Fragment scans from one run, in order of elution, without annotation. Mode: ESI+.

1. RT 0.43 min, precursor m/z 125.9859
ProductMz: 40.9694
intensity: 1.00

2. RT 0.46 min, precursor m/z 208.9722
ProductMz: 119.7161
intensity: 1.00

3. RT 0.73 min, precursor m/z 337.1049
ProductMz: 81.0332 82.9957 83.0131 83.0395 89.0618 94.9969 98.9759 99.0520 110.9728 110.9995 129.0097 129.0214 179.0137
intensity: 0.46 1.00 0.18 0.08 0.06 0.47 0.17 0.09 0.61 0.09 0.26 0.17 0.03

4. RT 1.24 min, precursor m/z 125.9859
ProductMz: 40.7889 40.9696 41.0144 44.6741 46.5880 55.9328 101.6453
intensity: 0.03 1.00 0.07 0.17 0.15 0.19 0.13

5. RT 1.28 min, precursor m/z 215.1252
ProductMz: 55.0542 73.9028 96.9593 96.9957 97.9622 97.9841 98.0160 98.9741 102.9403 125.9562 125.9920 126.0088 126.9454 129.9492 133.9383 173.0093 173.0428 173.0628 215.1257
intensity: 0.01 0.08 0.11 0.01 0.16 0.02 0.01 0.27 0.18 0.31 0.01 0.02 0.05 0.05 0.03 0.26 0.04 0.02 1.00

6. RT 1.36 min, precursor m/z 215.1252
ProductMz: 74.9393 92.8990 96.9585 97.9604 97.9888 98.0047 98.9662 99.0440 119.0478 119.0671 119.0887 119.1031 119.1497 132.9323 137.0923 146.0551 156.9662 157.1004 158.9713 169.0771 169.1081 204.0122
intensity: 0.17 0.62 0.34 0.97 0.07 0.04 0.07 0.79 1.00 0.15 0.06 0.04 0.04 0.25 0.11 0.28 0.37 0.26 0.36 0.60 0.08 0.13

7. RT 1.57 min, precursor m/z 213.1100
ProductMz: 40.9693 41.0005 55.9324 55.9475 67.0533 67.0835 79.9799 80.0280 80.9991 82.8819 84.9593 96.9598 96.9927 97.0638 124.9920 137.0263
intensity: 0.34 0.03 0.18 0.04 0.67 0.06 0.49 0.03 0.11 0.08 1.00 0.42 0.10 0.06 0.21 0.16

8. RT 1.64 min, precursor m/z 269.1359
ProductMz: 40.0252 40.0594 59.0488 97.3091 143.4684
intensity: 1.00 0.10 0.34 0.14 0.03

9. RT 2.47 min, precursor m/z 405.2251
ProductMz: 48.0567 55.0539 57.0170 58.0360 58.0682 67.0521 79.0524 96.0857 107.0838 123.0781 123.1120 124.9883 158.1437 158.1570 167.0844 167.1316 167.1450 181.9512 251.1037 251.1449 325.9479 325.9728
intensity: 0.17 0.85 0.28 1.00 0.10 0.35 0.50 0.34 0.43 0.96 0.06 0.72 0.09 0.02 0.92 0.08 0.04 0.48 0.71 0.07 0.44 0.11

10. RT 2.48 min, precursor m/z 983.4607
ProductMz: 111.0409 179.0833 249.0877 267.0983 267.1351 327.1567 355.1504 415.1714 503.2247 504.2272 983.4595
intensity: 0.02 0.01 0.02 0.01 0.01 0.17 0.06 0.04 1.00 0.06 0.16

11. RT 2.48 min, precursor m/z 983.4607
ProductMz: 83.0101 111.0060 111.0411 157.1003 179.0826 239.1041 249.0882 267.0992 267.1352 313.1375 327.1565 327.2481 328.1601 355.1512 356.1555 415.1713 503.2245 503.3374 504.2273
intensity: 0.04 0.02 0.18 0.03 0.16 0.03 0.26 0.08 0.10 0.02 1.00 0.03 0.05 0.21 0.01 0.10 0.80 0.02 0.05

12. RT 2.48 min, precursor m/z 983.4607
ProductMz: 83.0100 111.0051 111.0408 111.0795 157.1006 179.0826 179.1496 180.0856 239.1038 245.1155 249.0884 249.1678 267.0978 267.1341 327.1560 327.2317 328.1579 337.1384 355.1526 356.1539 415.1707 503.2210
intensity: 0.34 0.08 0.72 0.03 0.29 0.60 0.02 0.03 0.11 0.02 1.00 0.02 0.18 0.09 0.47 0.01 0.02 0.02 0.05 0.01 0.03 0.02

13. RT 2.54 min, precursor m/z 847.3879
ProductMz: 142.0742 249.0888 267.0997 267.1329 295.1671 313.1389 327.1558 355.1466 367.1511 415.1699 433.2887 500.1754 503.1086 503.2249 503.3048 503.3388 504.2288 504.4370 504.6953 781.7011 831.8870 847.3867
intensity: 0.03 0.05 0.01 0.03 0.03 0.04 0.23 0.04 0.08 0.04 0.02 0.01 0.01 1.00 0.04 0.02 0.08 0.02 0.01 0.01 0.01 0.31

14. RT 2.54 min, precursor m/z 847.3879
ProductMz: 83.0100 111.0414 157.1017 179.0827 180.0845 239.1059 249.0889 267.0957 313.1396 327.1562 328.1560 341.1294 355.1521 367.1522 387.1452 423.1837 433.2904 503.2242 539.4357 563.5527 683.2390 753.9468
intensity: 0.04 0.10 0.05 0.18 0.03 0.09 0.41 0.07 0.06 1.00 0.05 0.04 0.10 0.32 0.03 0.04 0.04 0.22 0.06 0.04 0.04 0.03

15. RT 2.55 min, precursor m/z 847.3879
ProductMz: 83.0102 111.0035 111.0410 157.0996 157.1428 173.0923 177.0871 179.0821 226.0638 249.0863 267.1003 295.1614 302.0186 323.1651 327.1557 347.1940 367.1513 367.2468 415.1699 433.2906 570.1069 606.1581
intensity: 0.64 0.23 0.69 0.58 0.12 0.21 0.13 1.00 0.12 0.33 0.27 0.18 0.08 0.69 0.36 0.12 0.28 0.36 0.13 0.18 0.13 0.11

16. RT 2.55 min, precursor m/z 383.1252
ProductMz: 84.9585 129.0687 193.1031 193.2155 194.0890 194.1485 194.1614 199.1399 221.0506 261.2473 261.2638 264.8959 285.1378
intensity: 0.74 0.45 1.00 0.03 0.76 0.03 0.04 0.34 0.65 0.27 0.09 0.34 0.40

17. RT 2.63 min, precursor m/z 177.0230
ProductMz: 42.9986 45.0138 46.9957 54.9851 56.9643 70.9808 71.0294 73.0461 74.0459 75.0252 75.0706 76.0249 101.9503 114.9519 115.0041 130.9824 133.0137 149.0444 153.0216 160.9939 169.0085 177.0242
intensity: 0.03 0.04 0.08 0.06 0.06 0.06 0.06 1.00 0.07 0.79 0.03 0.06 0.05 0.18 0.08 0.23 0.24 0.17 0.03 0.21 0.23 0.41

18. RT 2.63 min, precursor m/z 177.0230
ProductMz: 45.0138 46.9940 56.9644 70.9793 73.0462 74.0459 75.0253 75.0695 82.9798 86.9741 99.9278 113.9724 114.9523 115.0023 115.0208 130.9824 131.1336 133.0135 133.0444 134.0179 149.0436 158.9223
intensity: 0.11 0.08 0.22 0.02 0.42 0.02 1.00 0.03 0.03 0.04 0.10 0.05 0.44 0.07 0.02 0.25 0.01 0.29 0.01 0.02 0.05 0.02

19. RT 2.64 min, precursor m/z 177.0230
ProductMz: 44.9786 45.0148 46.9942 54.9838 56.9645 70.9797 73.0465 75.0250 99.9279 100.9367 103.0016 103.9747 112.9713 114.9520 115.0020 118.9977 133.0114 144.9085 145.0478 153.0674 158.9256 160.9396
intensity: 0.10 0.31 0.56 0.07 0.43 0.10 0.20 0.16 0.36 0.05 0.05 0.04 0.05 1.00 0.03 0.08 0.06 0.03 0.03 0.03 0.04 0.10

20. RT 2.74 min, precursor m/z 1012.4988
ProductMz: 83.0099 111.0048 111.0416 157.1003 179.0832 180.0859 239.1041 249.0888 250.0921 267.0993 267.1351 268.1019 268.1380 327.1567 328.1601 355.1517 356.1553 415.1725 416.1760 517.2409 518.2446 519.2462
intensity: 0.05 0.02 0.19 0.02 0.14 0.05 0.02 0.18 0.08 0.09 0.09 0.06 0.04 1.00 0.47 0.19 0.11 0.08 0.05 0.74 0.79 0.02

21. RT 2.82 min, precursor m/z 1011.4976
ProductMz: 111.0411 179.0826 249.0880 327.1569 355.1512 415.1722 517.2411 518.2438 1011.4925
intensity: 0.01 0.02 0.02 0.13 0.04 0.02 1.00 0.04 0.18

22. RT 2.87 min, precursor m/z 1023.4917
ProductMz: 83.0093 111.0407 123.0409 157.1000 179.0832 249.0884 267.0980 267.1359 279.1338 327.1564 339.1569 340.1594 355.1509 367.1514 415.1712 427.1714 517.2056 517.2402 529.2406 529.3246 529.3561 530.2426
intensity: 0.03 0.07 0.21 0.07 0.12 0.34 0.15 0.07 0.07 0.36 1.00 0.02 0.13 0.23 0.07 0.18 0.09 0.46 1.00 0.03 0.02 0.07

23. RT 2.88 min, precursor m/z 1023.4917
ProductMz: 83.0094 111.0041 111.0411 123.0411 123.0975 157.1004 179.0828 180.0852 239.1014 249.0889 249.1438 249.1682 267.0992 267.1358 279.1350 291.1230 327.1560 339.1557 355.1507 367.1522 373.1263 517.2052
intensity: 0.23 0.10 0.20 1.00 0.03 0.17 0.28 0.03 0.06 0.68 0.03 0.02 0.15 0.05 0.04 0.03 0.22 0.45 0.02 0.10 0.02 0.03

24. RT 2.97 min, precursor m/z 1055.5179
ProductMz: 83.0084 111.0407 125.0204 125.0559 157.1000 179.0824 197.0931 217.1237 249.0874 259.1295 281.1154 299.1255 387.1783 387.2722 388.1821 399.1756 401.1939 447.1987 489.2450 490.2516 549.2657
intensity: 0.01 0.10 0.24 0.02 0.03 0.08 0.01 0.01 0.05 0.01 0.03 0.26 1.00 0.03 0.03 0.01 0.06 0.04 0.16 0.02 0.10

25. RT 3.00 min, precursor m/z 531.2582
ProductMz: 83.0102 111.0052 125.0572 126.0606 142.0777 157.1010 158.1048 179.0832 223.1093 239.1033 245.1174 249.0885 250.0921 267.0990 281.1515 341.1727 369.1670 429.1881
intensity: 0.23 0.08 1.00 0.01 0.02 0.45 0.01 0.34 0.01 0.02 0.01 0.86 0.03 0.09 0.05 0.15 0.08 0.02

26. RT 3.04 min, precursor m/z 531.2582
ProductMz: 83.0102 83.0558 111.0051 125.0573 126.0601 142.0774 157.1012 158.1042 179.0831 180.0862 223.1091 239.1037 245.1174 249.0888 250.0918 267.0999 281.1515 341.1727 369.1679 429.1881
intensity: 0.27 0.01 0.07 1.00 0.01 0.02 0.47 0.01 0.33 0.01 0.01 0.03 0.01 0.86 0.03 0.10 0.05 0.13 0.08 0.02

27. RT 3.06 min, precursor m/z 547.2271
ProductMz: 83.0491 125.0573 126.9770 141.0311 157.1012 158.1044 169.0640 195.0769 265.0613 266.0666 283.0721 283.1071 297.1202 303.1085 341.1400 357.1459 357.2170 358.1404 385.1406 447.2006 459.2030 547.2297
intensity: 0.08 0.03 0.05 0.10 0.36 0.04 0.03 0.11 0.26 0.05 0.27 0.05 0.15 0.03 0.04 0.96 0.05 0.05 0.21 0.05 0.03 1.00

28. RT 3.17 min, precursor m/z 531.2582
ProductMz: 83.0093 83.0504 111.0052 111.0411 125.0574 157.0982 179.0818 193.0815 239.1057 240.0901 249.0880 267.0998 267.1343 281.1500 293.1282 341.1715 355.1498 369.1644 415.1570 429.1834 431.1623 531.2535
intensity: 0.11 0.09 0.11 0.12 0.46 0.08 0.30 0.04 0.04 0.04 0.62 0.12 0.06 0.12 0.03 1.00 0.06 0.11 0.05 0.07 0.08 0.24

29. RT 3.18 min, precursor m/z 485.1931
ProductMz: 186.2200 191.1020 233.9511 291.1034 313.2713 315.0973 316.0701 332.0634 351.8281 370.1161 397.1426 417.2912 425.9841 439.1498 440.1642 452.1565 453.1660 453.2745 481.9505 485.1927
intensity: 0.04 0.03 0.01 0.01 0.03 0.02 0.01 0.01 0.01 0.02 0.02 0.01 0.02 0.02 0.02 0.01 0.25 0.01 0.01 1.00

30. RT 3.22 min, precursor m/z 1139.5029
ProductMz: 193.0840 529.2034 529.3176 529.5231 530.2091 530.4796 531.2125 531.2584 531.8453 536.3338 543.1342 573.2667 633.2903 634.3212 701.3038 717.3905 752.8080 834.3380 1052.9917 1133.1934 1139.5028
intensity: 0.02 1.00 0.01 0.02 0.08 0.02 0.05 0.02 0.01 0.01 0.01 0.03 0.32 0.01 0.02 0.03 0.02 0.02 0.02 0.01 0.16

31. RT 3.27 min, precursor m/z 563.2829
ProductMz: 58.9594 119.0488 119.0867 125.0196 125.0564 142.0768 157.0997 158.1039 174.1040 175.1073 195.0779 196.0835 199.1116 213.0682 225.9588 227.1073 299.1241 300.1263 310.1120 331.0462 401.1942 483.3347
intensity: 0.25 0.14 0.21 0.69 0.12 0.14 1.00 0.41 0.17 0.22 0.20 0.14 0.25 0.20 0.11 0.15 0.88 0.19 0.11 0.19 0.17 0.12

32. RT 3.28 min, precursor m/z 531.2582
ProductMz: 111.0030 125.0569 157.0998 179.0808 193.0842 194.0691 195.0992 249.0875 250.0874 267.0983 277.1778 281.1501 291.1214 293.1309 340.1509 341.1715 341.9810 369.1616 429.1885 431.1668 449.7879 531.2523
intensity: 0.06 0.71 0.05 0.25 0.10 0.03 0.22 0.59 0.08 0.29 0.05 0.09 0.04 0.05 0.06 1.00 0.03 0.17 0.05 0.05 0.06 0.32

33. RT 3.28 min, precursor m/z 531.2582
ProductMz: 83.0481 97.0233 125.0572 133.1012 179.0834 193.0819 194.0846 195.0981 209.0788 231.1022 245.1171 248.1282 249.0885 267.0999 291.1217 293.1333 341.1713 348.1570 369.1682 384.2328 387.2120 431.1604
intensity: 0.22 0.17 1.00 0.05 0.25 0.39 0.09 0.35 0.07 0.12 0.11 0.05 0.83 0.14 0.24 0.22 0.09 0.06 0.09 0.17 0.13 0.08

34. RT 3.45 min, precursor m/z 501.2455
ProductMz: 69.0327 92.9980 117.0139 128.0614 146.0713 148.0817 155.0817 155.8142 155.8609 156.0966 157.1016 168.0924 173.0948 182.2279 183.1166 183.7895 205.0546 215.1066 251.1038 291.1862 291.2099 349.1653
intensity: 0.08 0.02 0.11 0.01 0.06 0.06 0.09 0.02 0.02 0.03 0.09 0.09 0.03 0.03 1.00 0.02 0.09 0.03 0.23 0.04 0.01 0.08

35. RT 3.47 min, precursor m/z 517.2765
ProductMz: 83.0087 84.0133 111.0409 112.0441 179.0824 181.0456 197.0932 249.0860 267.0990 285.1086 285.1459 286.1504 291.1229 327.1567 373.1631 374.1653 376.6667 405.1986 416.1772 427.0583 514.2158 517.2775
intensity: 0.08 0.05 0.66 0.08 0.31 0.07 0.31 0.10 0.18 0.03 0.54 0.03 0.03 0.31 1.00 0.09 0.03 0.04 0.03 0.04 0.03 0.89

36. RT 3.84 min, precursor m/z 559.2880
ProductMz: 83.0097 83.0443 111.0042 111.0408 111.0939 142.0767 157.1004 179.0825 179.1462 180.0863 223.1076 239.1031 249.0883 249.1658 250.0926 267.0989 267.1356 327.1566 328.1587 337.1396 355.1508 415.1733
intensity: 0.46 0.02 0.12 0.93 0.03 0.03 0.39 0.61 0.02 0.02 0.02 0.08 1.00 0.03 0.06 0.10 0.08 0.25 0.01 0.01 0.13 0.02

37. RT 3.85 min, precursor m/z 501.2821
ProductMz: 41.0363 55.0525 69.0323 119.0818 131.0821 133.1002 143.0844 145.0639 145.0994 159.1138 168.0898 173.0959 183.1160 185.1316 201.1257 219.1390 225.1216 243.0876 247.1275 281.0490 307.1548 333.1747
intensity: 0.11 0.22 0.10 0.07 0.11 0.15 0.48 0.21 0.11 0.05 0.08 0.27 1.00 0.16 0.12 0.21 0.15 0.19 0.10 0.14 0.18 0.06

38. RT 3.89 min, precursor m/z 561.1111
ProductMz: 83.0084 84.0135 111.0061 112.0433 142.0763 143.0794 157.0999 158.1037 158.1255 159.1083 179.0799 183.1124 227.0571 243.2834 249.0848 250.0912 267.1008 284.0458 338.0752 487.0861 542.4939 561.1057
intensity: 0.15 0.12 0.03 0.09 0.04 0.04 1.00 0.44 0.05 0.09 0.16 0.03 0.11 0.09 0.11 0.07 0.09 0.17 0.04 0.14 0.12 0.22

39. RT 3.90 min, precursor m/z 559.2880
ProductMz: 74.0456 76.0458 83.0094 111.0035 111.0402 129.0686 141.0698 142.0770 149.0609 157.1007 157.1621 158.1041 179.0842 207.0289 223.0641 245.1189 249.0883 249.9881 268.0188 268.1032 283.0439 355.1537
intensity: 0.05 0.02 0.14 0.05 0.17 0.10 0.04 0.20 0.02 1.00 0.03 0.03 0.02 0.03 0.02 0.03 0.08 0.03 0.02 0.02 0.03 0.03

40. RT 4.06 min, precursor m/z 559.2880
ProductMz: 83.0100 83.0479 93.0710 111.0039 111.0412 111.0946 157.1007 179.0819 180.0846 223.1271 249.0883 267.0997 267.1352 320.1926 327.1552 340.1331 355.1500 383.2366 407.2060 415.1722 459.1940 541.3431
intensity: 0.09 0.04 0.03 0.11 1.00 0.04 0.18 0.30 0.06 0.05 0.36 0.07 0.06 0.03 0.14 0.03 0.06 0.03 0.03 0.06 0.03 0.02

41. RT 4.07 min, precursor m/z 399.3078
ProductMz: 55.0539 55.0760 70.0632 95.0176 95.0653 109.0986 253.1499 399.3096
intensity: 0.83 0.06 0.86 0.45 0.04 0.84 0.03 1.00

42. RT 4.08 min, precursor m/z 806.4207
ProductMz: 43.0534 57.0688 70.0648 73.0463 83.0472 85.1011 88.0750 156.0415 162.0936 270.2789 271.2807 275.2007 281.0522 326.9666 328.2620 344.2972 418.3179 617.7170 640.3638 724.1984 747.4034 806.4212
intensity: 0.02 0.02 0.04 0.01 0.02 0.03 0.12 0.05 0.03 1.00 0.06 0.02 0.03 0.01 0.01 0.04 0.02 0.02 0.01 0.02 0.01 0.62

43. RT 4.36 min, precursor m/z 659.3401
ProductMz: 83.0105 111.0048 111.0414 112.0451 115.0533 137.0594 141.0723 142.0776 153.0669 157.1016 157.1495 179.0834 180.0853 209.0474 249.0893 249.1645 250.0917 267.0987 267.1564 270.2832 355.1511 356.1549
intensity: 0.26 0.04 0.56 0.01 0.01 0.02 0.02 0.08 0.01 1.00 0.04 0.10 0.03 0.01 0.51 0.01 0.02 0.02 0.22 0.01 0.03 0.01

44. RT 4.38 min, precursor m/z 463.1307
ProductMz: 73.0465 147.0643 149.0447 167.0540 191.0005 207.0312 223.0633 223.1216 224.0653 266.9983 281.0508 281.1342 282.0508 297.0823 297.1678 298.0821 341.0190 355.0693 355.1423 371.1010 429.0894 445.1194
intensity: 0.03 0.03 0.35 0.05 0.02 0.08 1.00 0.03 0.05 0.05 0.83 0.02 0.07 0.72 0.02 0.03 0.05 0.45 0.01 0.41 0.07 0.03

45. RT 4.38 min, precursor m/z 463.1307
ProductMz: 73.0463 149.0443 207.0314 208.0381 223.0633 223.1362 223.1580 224.0630 248.9874 265.0189 266.9986 281.0513 281.1334 281.1563 281.3146 282.0503 297.0815 341.0176 355.0704 356.0696 371.1014 429.0862
intensity: 0.14 0.16 0.31 0.01 0.71 0.02 0.01 0.04 0.02 0.02 0.17 1.00 0.03 0.02 0.01 0.05 0.07 0.06 0.30 0.02 0.01 0.01

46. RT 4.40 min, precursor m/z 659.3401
ProductMz: 40.9608 57.0694 69.0695 83.0099 111.0038 111.0409 123.0037 123.0396 129.0683 137.1300 142.0778 157.1006 157.1645 179.0821 199.1134 242.9988 249.0901 253.1383 267.1001 267.1563 329.0489 655.3682
intensity: 0.03 0.03 0.04 0.27 0.08 0.29 0.05 0.02 0.04 0.02 0.16 1.00 0.02 0.15 0.05 0.02 0.42 0.03 0.07 0.21 0.05 0.02

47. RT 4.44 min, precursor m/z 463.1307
ProductMz: 73.0462 149.0444 167.0551 207.0318 223.0632 224.0635 266.9987 281.0511 281.1321 282.0511 297.0825 297.1660 298.0848 341.0174 355.0701 355.1407 356.0712 371.1014 371.1699 372.1013 429.0890 445.1205
intensity: 0.03 0.32 0.03 0.09 1.00 0.04 0.03 0.75 0.02 0.04 0.79 0.03 0.02 0.06 0.40 0.02 0.03 0.37 0.01 0.02 0.07 0.03

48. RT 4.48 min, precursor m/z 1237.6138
ProductMz: 573.2670 574.2686 687.3340 688.3351 1237.6117
intensity: 1.00 0.04 0.24 0.01 0.29

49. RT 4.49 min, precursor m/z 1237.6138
ProductMz: 55.0535 83.0484 237.1456 237.2244 238.1480 283.1498 291.1220 473.2133 483.1934 527.2612 573.2667 574.2702 587.2778 627.3133 687.3346 688.3346
intensity: 0.03 0.10 0.50 0.02 0.01 0.02 0.15 0.19 0.01 0.04 1.00 0.06 0.02 0.04 0.32 0.03

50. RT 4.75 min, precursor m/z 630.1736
ProductMz: 45.0145 45.0329 73.0463 147.0669 190.9994 207.0320 223.0634 224.0638 225.1278 250.9691 265.0193 266.9995 281.0511 281.1347 281.2766 282.0517 324.9857 341.0175 355.0701 355.1711 356.0689 429.0876
intensity: 0.03 0.02 0.41 0.05 0.02 0.46 0.39 0.04 0.02 0.02 0.04 0.52 1.00 0.03 0.02 0.07 0.04 0.26 0.42 0.02 0.04 0.02

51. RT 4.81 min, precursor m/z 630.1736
ProductMz: 209.0134 216.9305 223.0650 266.9997 281.0522 282.0486 297.0836 326.2365 341.0145 352.9598 355.0287 355.0696 355.1414 355.1611 356.0692 356.3876 371.1002 371.8571 429.0875 430.0878 445.1239 489.0546
intensity: 0.02 0.04 0.23 0.05 0.13 0.02 0.11 0.02 0.07 0.02 0.03 1.00 0.04 0.02 0.09 0.02 0.13 0.01 0.25 0.03 0.04 0.02

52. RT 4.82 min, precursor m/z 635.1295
ProductMz: 62.0486 81.0687 81.0921 81.1045 173.0173 269.9937 270.0833 284.0458 344.0120 344.0594 550.6235 560.2993 563.2499 617.1148 617.2676 635.1288
intensity: 0.14 0.11 0.01 0.01 0.02 0.13 0.01 0.04 0.11 0.01 0.08 0.01 0.02 0.06 0.01 1.00

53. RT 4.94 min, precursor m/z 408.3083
ProductMz: 81.0177 94.0250 108.0402 133.0845 136.0715 137.0810 151.0932 164.1040 178.1189 179.1203 186.2236 187.2243 192.1356 206.1138 206.1496 220.1652 221.1749 248.1590 250.1771 251.0453 266.1720 302.1804
intensity: 0.82 0.25 0.09 0.40 0.12 0.11 0.08 0.06 0.11 0.06 0.56 0.73 0.15 0.07 0.14 0.09 0.32 0.13 1.00 0.07 0.24 0.08

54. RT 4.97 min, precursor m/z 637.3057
ProductMz: 45.0325 57.0700 60.0473 247.1693 291.1580 525.1779 526.3604 539.4190 547.3390 580.5117 581.0784 581.2432 581.3334 581.3688 581.6274 581.8617 582.2446 582.4315 583.0029 621.0823 633.2643 637.3054
intensity: 0.03 0.02 0.02 0.05 0.04 0.15 0.01 0.01 0.03 0.02 0.03 1.00 0.03 0.02 0.01 0.02 0.08 0.01 0.01 0.01 0.02 0.95

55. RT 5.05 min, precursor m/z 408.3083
ProductMz: 81.0188 94.0267 122.0563 136.0732 164.1060 178.1196 186.2220 187.2242 192.1372 195.1235 206.1135 206.1502 209.1337 221.1756 222.1826 240.1537 250.0279 250.1775 250.2381 266.9983 362.2994 391.3428
intensity: 0.55 0.15 0.09 0.07 0.13 0.24 0.56 0.59 0.14 0.38 0.06 0.09 0.08 0.95 0.13 0.05 0.03 1.00 0.03 0.06 0.15 0.09

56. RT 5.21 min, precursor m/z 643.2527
ProductMz: 89.0602 89.0913 89.1092 111.0839 258.0848 307.2635 383.9336 388.3678 459.1931 525.7905 536.2462 536.3680 536.9680 554.2153 612.1363 643.2523
intensity: 0.12 0.01 0.01 0.06 0.07 0.01 0.02 0.03 0.05 0.02 0.17 0.01 0.04 0.16 0.01 1.00

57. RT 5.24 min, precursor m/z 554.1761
ProductMz: 73.0470 149.0452 191.0011 207.0311 223.0638 223.1185 223.1408 266.9993 281.0508 282.0520 297.0810 341.0170 355.0703 355.1640 356.0699 371.1015 371.1721 372.1011 429.0871 445.1198
intensity: 0.08 0.01 0.01 0.05 0.48 0.02 0.02 0.12 0.18 0.01 0.10 0.03 1.00 0.04 0.07 0.40 0.01 0.02 0.04 0.02

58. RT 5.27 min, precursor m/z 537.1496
ProductMz: 73.0469 147.0650 207.0328 223.0638 266.9994 281.0521 297.0822 339.0377 341.0188 355.0706 355.1666 355.2110 356.0710 371.1020 415.0375 429.0904
intensity: 0.21 0.02 0.05 0.28 0.26 0.17 0.02 0.01 0.04 1.00 0.03 0.01 0.08 0.15 0.02 0.01

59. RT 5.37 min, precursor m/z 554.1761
ProductMz: 73.0460 147.0640 149.0433 207.0292 223.0640 223.1211 224.0652 248.9842 266.9992 281.0514 297.0813 341.0200 355.0702 355.1449 355.1682 356.0729 356.1217 371.1017 371.2003 372.1049 429.0902 469.2250
intensity: 0.09 0.02 0.02 0.01 0.44 0.02 0.02 0.02 0.09 0.15 0.10 0.02 1.00 0.03 0.03 0.07 0.02 0.41 0.01 0.02 0.01 0.02

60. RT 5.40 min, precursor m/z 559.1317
ProductMz: 60.0441 60.0714 67.0530 67.0961 207.0316 284.0489 284.1510 287.0474 288.3119 545.0808
intensity: 1.00 0.08 0.74 0.04 0.26 0.20 0.02 0.05 0.42 0.04

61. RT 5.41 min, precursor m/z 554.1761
ProductMz: 45.0332 57.0684 73.0461 74.0498 147.0636 157.0997 191.0011 207.0332 208.0340 217.1969 223.0644 233.2054 250.9669 252.2073 265.0203 267.0002 267.0603 268.0005 281.0521 323.1418 341.0179 355.0695
intensity: 0.08 0.06 0.89 0.07 0.09 0.03 0.08 0.56 0.06 0.02 0.35 0.03 0.03 0.02 0.08 1.00 0.04 0.07 0.49 0.04 0.06 0.11

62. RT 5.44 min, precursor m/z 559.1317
ProductMz: 267.1610 327.1582 375.1023 461.2870 513.3555 518.3448 555.9589 557.1054 557.3120 559.1310
intensity: 0.01 0.01 0.01 0.01 0.02 0.02 0.01 0.01 0.01 1.00

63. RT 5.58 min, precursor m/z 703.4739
ProductMz: 177.1133 223.0624 225.0388 293.1350 297.0795 355.0694 363.9274 371.1012 373.0784 394.1928 417.7579 433.2556 447.0967 463.2632 487.2680 542.3544 563.3503 575.3511 615.3856 669.1526 685.4630 703.4753
intensity: 0.02 0.03 0.02 0.01 0.03 0.11 0.02 0.15 0.04 0.02 0.02 0.03 0.03 0.03 0.02 0.02 0.02 0.02 0.09 0.03 0.04 1.00

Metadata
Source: Thapsia garganica
Preparation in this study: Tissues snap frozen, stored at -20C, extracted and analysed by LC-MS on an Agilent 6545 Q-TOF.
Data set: Thapsia Chemical Defense
